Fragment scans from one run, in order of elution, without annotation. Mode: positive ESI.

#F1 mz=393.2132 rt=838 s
# top (50-100%)
115.029 / 129.988 / 132.991 / 158.965 / 217.104 / 224.936 / 226.946 / 227.957 / 255.939 / 304.267 / 354.824 / 391.174 / 391.201 / 391.378
# high (20-50%)
343.147

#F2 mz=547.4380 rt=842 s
# top (50-100%)
298.348 / 547.432
# high (20-50%)
105.069 / 125.089 / 135.000 / 139.145 / 150.127 / 151.136 / 200.951 / 216.917 / 217.099 / 227.147 / 260.249 / 262.157 / 296.318 / 324.230 / 336.240 / 428.389 / 487.413 / 488.539 / 492.435 / 500.417 / 505.442 / 506.176 / 508.553 / 544.588 / 545.343 / 545.391
# mid (5-20%)
192.168 / 282.292 / 340.255 / 349.178 / 397.382 / 544.528 / 545.378 / 545.468

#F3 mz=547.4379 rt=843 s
# top (50-100%)
150.129 / 311.236 / 312.185 / 410.848 / 503.194 / 508.536 / 534.313 / 544.528 / 545.375 / 545.413 / 545.500 / 547.437
# high (20-50%)
130.156 / 167.991 / 168.988 / 173.079 / 192.121 / 210.190 / 213.984 / 238.258 / 243.947 / 258.231 / 269.229 / 270.320 / 285.931 / 296.898 / 326.966 / 389.240 / 396.922 / 432.816 / 501.272 / 503.355 / 507.014 / 509.549 / 513.465 / 545.542

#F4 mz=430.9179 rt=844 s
# top (50-100%)
226.951
# high (20-50%)
158.962 / 429.310
# mid (5-20%)
90.975 / 119.086 / 135.014 / 143.058 / 144.078 / 150.125 / 162.052 / 165.094 / 167.991 / 177.093 / 205.123 / 210.132 / 222.982 / 256.214 / 265.967 / 294.823 / 294.946 / 351.361 / 362.180 / 362.934 / 364.106 / 377.298 / 393.299 / 397.188 / 423.268 / 428.188 / 428.291 / 428.324 / 428.381 / 428.427 / 429.214

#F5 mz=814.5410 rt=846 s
# top (50-100%)
150.129 / 151.132
# high (20-50%)
184.074 / 814.529
# mid (5-20%)
146.984 / 173.074 / 189.140 / 200.958 / 217.104 / 219.124 / 226.953 / 235.092 / 255.943 / 270.978 / 290.015 / 336.927 / 337.939 / 385.234 / 447.320 / 520.579 / 525.034 / 581.331 / 589.246 / 607.556 / 607.997 / 665.550 / 676.593 / 728.791 / 755.694 / 795.508 / 798.542 / 811.578 / 811.756 / 811.833 / 811.898 / 812.641

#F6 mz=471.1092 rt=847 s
# top (50-100%)
469.329
# high (20-50%)
329.169 / 336.926 / 471.112
# mid (5-20%)
116.050 / 129.987 / 135.003 / 150.120 / 163.149 / 171.012 / 172.114 / 173.117 / 189.014 / 199.223 / 200.955 / 206.073 / 217.114 / 226.255 / 226.944 / 243.292 / 265.962 / 266.967 / 287.259 / 352.321 / 359.881 / 378.011 / 404.904 / 429.326 / 431.332 / 432.325 / 432.971 / 454.445 / 468.372 / 468.446 / 469.435 / 469.460

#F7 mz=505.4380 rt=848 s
# top (50-100%)
505.434
# mid (5-20%)
256.266 / 310.311 / 463.355
# low (0-5%)
123.114 / 132.987 / 156.069 / 170.968 / 172.115 / 175.038 / 196.130 / 200.952 / 205.987 / 226.961 / 270.313 / 271.107 / 284.297 / 284.341 / 311.322 / 336.967 / 352.882 / 424.449 / 437.235 / 462.388 / 463.283 / 464.361 / 464.461 / 465.365 / 467.275 / 468.161 / 468.196 / 474.699 / 488.425 / 502.361 / 502.444 / 503.359

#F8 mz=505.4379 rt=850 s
# top (50-100%)
505.436
# mid (5-20%)
311.321 / 462.348 / 463.355 / 503.437
# low (0-5%)
93.069 / 119.082 / 161.136 / 167.993 / 179.066 / 205.160 / 219.171 / 226.955 / 232.970 / 242.841 / 256.263 / 266.967 / 267.120 / 268.266 / 270.281 / 270.314 / 284.292 / 324.900 / 369.186 / 375.194 / 400.992 / 404.371 / 459.208 / 465.371 / 466.384 / 467.343 / 472.265 / 491.548 / 503.288 / 503.353 / 503.533

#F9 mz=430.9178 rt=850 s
# top (50-100%)
226.950
# high (20-50%)
158.963
# mid (5-20%)
150.129 / 165.091 / 167.991 / 173.083 / 191.107 / 217.101 / 227.957 / 245.123 / 294.936 / 386.351 / 393.282 / 393.310 / 411.360 / 415.204 / 428.249 / 429.242 / 429.328 / 429.366

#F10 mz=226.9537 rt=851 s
# top (50-100%)
119.075 / 122.106 / 126.963 / 127.046 / 128.148 / 158.096 / 158.961 / 167.063 / 167.176 / 170.084 / 184.206 / 187.125 / 208.166
# high (20-50%)
182.079 / 199.177

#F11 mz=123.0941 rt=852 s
# top (50-100%)
105.954 / 106.070 / 121.088 / 123.093
# high (20-50%)
93.059 / 120.078

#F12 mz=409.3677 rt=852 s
# top (50-100%)
409.364
# high (20-50%)
135.004
# mid (5-20%)
109.097 / 143.077 / 158.109 / 172.122 / 184.076 / 226.949 / 230.914 / 236.145 / 240.067 / 258.970 / 265.269 / 270.222 / 270.974 / 272.960 / 311.271 / 341.357 / 343.032 / 349.178 / 365.919 / 366.319 / 394.408 / 406.410 / 407.225 / 407.329

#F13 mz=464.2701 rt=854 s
# top (50-100%)
167.994
# high (20-50%)
169.001 / 169.991 / 270.979 / 462.310 / 464.268
# mid (5-20%)
90.974 / 134.996 / 135.014 / 137.131 / 156.985 / 158.964 / 178.156 / 195.062 / 200.951 / 225.219 / 226.116 / 226.964 / 228.959 / 242.919 / 260.943 / 268.934 / 271.240 / 375.144 / 402.432 / 420.309 / 423.137 / 423.341 / 428.224 / 446.364 / 447.424 / 458.884 / 459.272 / 461.339 / 462.350 / 462.395

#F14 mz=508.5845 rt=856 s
# top (50-100%)
508.582
# mid (5-20%)
270.981 / 283.265 / 492.551
# low (0-5%)
135.123 / 137.117 / 156.131 / 158.958 / 234.896 / 240.237 / 256.306 / 268.303 / 270.310 / 284.297 / 285.309 / 286.311 / 295.291 / 331.983 / 352.899 / 370.372 / 375.934 / 383.325 / 391.807 / 433.363 / 446.473 / 450.317 / 465.350 / 466.366 / 468.322 / 469.338 / 487.360 / 492.504 / 505.445 / 506.376 / 506.520 / 506.571

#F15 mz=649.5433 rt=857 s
# top (50-100%)
649.534
# high (20-50%)
150.127 / 264.271 / 647.619
# mid (5-20%)
79.948 / 151.131 / 151.153 / 158.963 / 203.149 / 226.951 / 279.946 / 282.315 / 317.999 / 323.264 / 324.272 / 340.343 / 346.231 / 361.224 / 374.085 / 393.313 / 396.161 / 430.936 / 443.926 / 445.246 / 481.233 / 486.297 / 586.938 / 605.468 / 609.506 / 628.466 / 646.257 / 646.453 / 646.547 / 646.616 / 647.458 / 647.521

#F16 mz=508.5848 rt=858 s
# top (50-100%)
508.578
# mid (5-20%)
470.355 / 492.525 / 505.513 / 506.469
# low (0-5%)
107.082 / 135.003 / 158.966 / 176.151 / 240.276 / 243.133 / 252.266 / 254.271 / 255.278 / 256.254 / 257.304 / 265.960 / 268.300 / 270.318 / 270.975 / 271.335 / 283.265 / 286.305 / 304.979 / 372.969 / 443.451 / 448.941 / 465.363 / 466.362 / 470.314 / 471.218 / 505.449 / 506.270 / 506.382 / 506.531 / 506.700

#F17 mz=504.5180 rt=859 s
# top (50-100%)
199.181 / 504.511
# high (20-50%)
184.900 / 437.233 / 461.339 / 501.344 / 501.521 / 502.442 / 502.520
# mid (5-20%)
135.001 / 200.186 / 200.957 / 221.160 / 243.934 / 265.970 / 268.289 / 270.327 / 270.979 / 276.106 / 307.941 / 310.315 / 319.317 / 341.217 / 342.321 / 379.171 / 381.174 / 399.022 / 401.239 / 418.381 / 427.409 / 464.356 / 465.370 / 486.399 / 501.414 / 501.471 / 502.330

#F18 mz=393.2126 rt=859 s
# top (50-100%)
393.209
# high (20-50%)
158.962 / 226.954 / 312.323
# mid (5-20%)
130.118 / 130.163 / 265.963 / 313.330 / 327.150 / 390.359 / 391.315

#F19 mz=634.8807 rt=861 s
# top (50-100%)
150.128
# mid (5-20%)
151.131 / 158.963 / 226.952 / 362.926 / 498.901 / 632.488 / 632.600
# low (0-5%)
129.986 / 135.004 / 135.102 / 200.954 / 207.963 / 228.962 / 264.265 / 296.332 / 303.210 / 325.905 / 364.923 / 393.152 / 400.237 / 428.134 / 430.920 / 478.539 / 524.263 / 591.566 / 593.463 / 594.329 / 594.382 / 594.474 / 595.483 / 596.470 / 597.506 / 608.443 / 631.528 / 632.143

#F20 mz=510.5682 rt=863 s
# top (50-100%)
508.581
# mid (5-20%)
199.177 / 256.265 / 510.564
# low (0-5%)
122.093 / 150.125 / 190.127 / 217.098 / 239.962 / 240.231 / 242.001 / 254.282 / 256.303 / 270.248 / 271.318 / 274.096 / 282.313 / 283.266 / 284.298 / 284.330 / 302.977 / 310.341 / 320.228 / 434.387 / 445.062 / 445.263 / 464.526 / 468.173 / 469.348 / 471.328 / 487.198 / 492.530 / 507.538 / 508.269 / 508.447 / 508.480

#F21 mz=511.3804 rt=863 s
# top (50-100%)
508.579 / 509.585
# high (20-50%)
511.375
# mid (5-20%)
118.044 / 135.001 / 136.040 / 150.130 / 184.891 / 216.922 / 217.201 / 254.283 / 255.291 / 256.255 / 257.301 / 264.288 / 268.269 / 271.335 / 272.320 / 282.313 / 283.279 / 285.332 / 296.023 / 299.165 / 304.976 / 309.991 / 310.316 / 395.009 / 439.353 / 441.308 / 469.337 / 470.362 / 472.186 / 474.460 / 508.378 / 509.263 / 509.366

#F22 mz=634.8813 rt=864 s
# top (50-100%)
150.126
# high (20-50%)
158.960 / 362.925 / 430.911 / 431.914 / 632.612
# mid (5-20%)
134.996 / 151.131 / 197.965 / 226.880 / 226.952 / 228.950 / 256.966 / 260.950 / 264.273 / 271.158 / 293.990 / 310.309 / 311.297 / 378.331 / 396.192 / 398.254 / 399.244 / 488.393 / 498.905 / 563.404 / 564.235 / 593.461 / 596.450 / 597.473 / 631.457 / 631.501 / 631.604 / 632.483 / 632.518 / 632.739

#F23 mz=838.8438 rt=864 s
# top (50-100%)
150.126 / 226.953 / 566.890
# high (20-50%)
146.980 / 158.967 / 265.966 / 634.877 / 702.878 / 836.652 / 837.217
# mid (5-20%)
135.007 / 151.132 / 217.089 / 218.917 / 256.956 / 276.980 / 291.212 / 311.928 / 329.240 / 359.223 / 372.262 / 417.250 / 428.080 / 480.277 / 489.344 / 542.504 / 557.402 / 612.607 / 631.824 / 653.602 / 675.551 / 703.884 / 707.473 / 834.646 / 836.009 / 836.889

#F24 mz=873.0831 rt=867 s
# top (50-100%)
150.128
# high (20-50%)
362.921 / 736.854 / 870.725
# mid (5-20%)
135.109 / 151.133 / 173.087 / 206.018 / 226.951 / 239.972 / 270.970 / 321.230 / 322.244 / 331.049 / 336.930 / 388.855 / 404.911 / 406.951 / 460.916 / 465.220 / 472.918 / 474.950 / 545.104 / 579.527 / 633.471 / 670.879 / 722.384 / 737.876 / 760.839 / 763.520 / 808.577 / 839.016 / 869.723 / 871.178 / 871.454 / 873.077

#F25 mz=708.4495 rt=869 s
# top (50-100%)
150.129 / 708.444
# high (20-50%)
136.110 / 151.133 / 364.923 / 456.165 / 457.165 / 563.532
# mid (5-20%)
116.050 / 158.966 / 164.147 / 172.115 / 175.151 / 214.007 / 231.105 / 242.941 / 261.124 / 339.155 / 403.347 / 420.888 / 428.171 / 433.115 / 455.943 / 458.162 / 488.869 / 539.446 / 564.531 / 567.228 / 665.556 / 667.574 / 670.575 / 671.529 / 705.383 / 706.505 / 706.543 / 706.617

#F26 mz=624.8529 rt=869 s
# top (50-100%)
622.029
# high (20-50%)
150.126 / 393.970 / 623.025
# mid (5-20%)
107.967 / 131.162 / 152.133 / 158.963 / 167.996 / 175.044 / 189.118 / 190.899 / 216.926 / 226.952 / 245.940 / 247.939 / 254.068 / 296.291 / 340.355 / 349.956 / 374.963 / 420.884 / 421.891 / 422.886 / 435.994 / 455.977 / 475.981 / 477.990 / 488.868 / 519.993 / 553.448 / 558.851 / 583.006 / 622.531 / 622.646 / 622.976

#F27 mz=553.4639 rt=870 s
# top (50-100%)
550.628 / 551.630 / 553.460
# mid (5-20%)
156.141 / 216.926 / 226.254 / 226.959 / 268.294 / 297.333 / 298.348 / 299.343 / 330.242 / 349.134 / 352.892 / 404.920 / 420.901 / 525.499 / 534.575 / 550.528 / 551.447
# low (0-5%)
213.138 / 214.188 / 249.165 / 265.960 / 283.282 / 284.295 / 285.148 / 311.285 / 428.241 / 508.898 / 509.549 / 536.505 / 550.688 / 551.110 / 551.542 / 551.820

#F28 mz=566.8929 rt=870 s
# top (50-100%)
226.951
# high (20-50%)
158.966 / 294.937 / 362.927 / 430.913
# mid (5-20%)
90.980 / 137.136 / 140.145 / 142.169 / 158.999 / 190.187 / 195.986 / 198.045 / 227.952 / 281.303 / 282.319 / 312.322 / 328.321 / 363.939 / 364.881 / 425.384 / 431.904 / 486.961 / 495.580 / 501.348 / 508.256 / 508.498 / 522.547 / 524.260 / 524.318 / 525.435 / 526.421 / 527.415 / 564.509 / 564.528 / 564.592

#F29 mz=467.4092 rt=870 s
# top (50-100%)
467.409
# mid (5-20%)
121.101 / 129.989 / 135.002 / 148.937 / 158.969 / 172.125 / 189.088 / 214.249 / 215.130 / 226.954 / 242.286 / 260.950 / 261.124 / 265.964 / 270.320 / 270.982 / 336.923 / 341.225 / 342.266 / 354.850 / 355.199 / 422.433 / 464.348 / 464.422 / 464.456 / 465.229 / 465.388

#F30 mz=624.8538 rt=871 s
# top (50-100%)
622.032
# high (20-50%)
150.127 / 216.921 / 226.949 / 352.900 / 540.006 / 553.457 / 623.026
# mid (5-20%)
132.959 / 135.108 / 158.963 / 163.146 / 174.131 / 196.120 / 227.964 / 264.264 / 289.945 / 290.930 / 331.953 / 340.356 / 362.921 / 393.978 / 406.961 / 420.889 / 426.008 / 455.980 / 490.864 / 511.371 / 554.453 / 558.028 / 581.477 / 621.497 / 621.834 / 622.440 / 622.673 / 623.205

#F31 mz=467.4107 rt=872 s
# top (50-100%)
467.413
# high (20-50%)
265.967 / 270.981 / 399.324 / 465.376
# mid (5-20%)
90.979 / 129.994 / 150.128 / 184.896 / 198.958 / 214.257 / 226.951 / 260.120 / 294.932 / 298.868 / 352.798 / 378.900 / 423.366 / 425.408 / 428.962 / 464.323 / 464.520 / 465.239 / 465.430 / 465.752

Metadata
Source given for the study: mixed oral bacterial isolates
Instrument: maXis
Medium: SHI medium with sucrose
Material: biofilm extract
Project: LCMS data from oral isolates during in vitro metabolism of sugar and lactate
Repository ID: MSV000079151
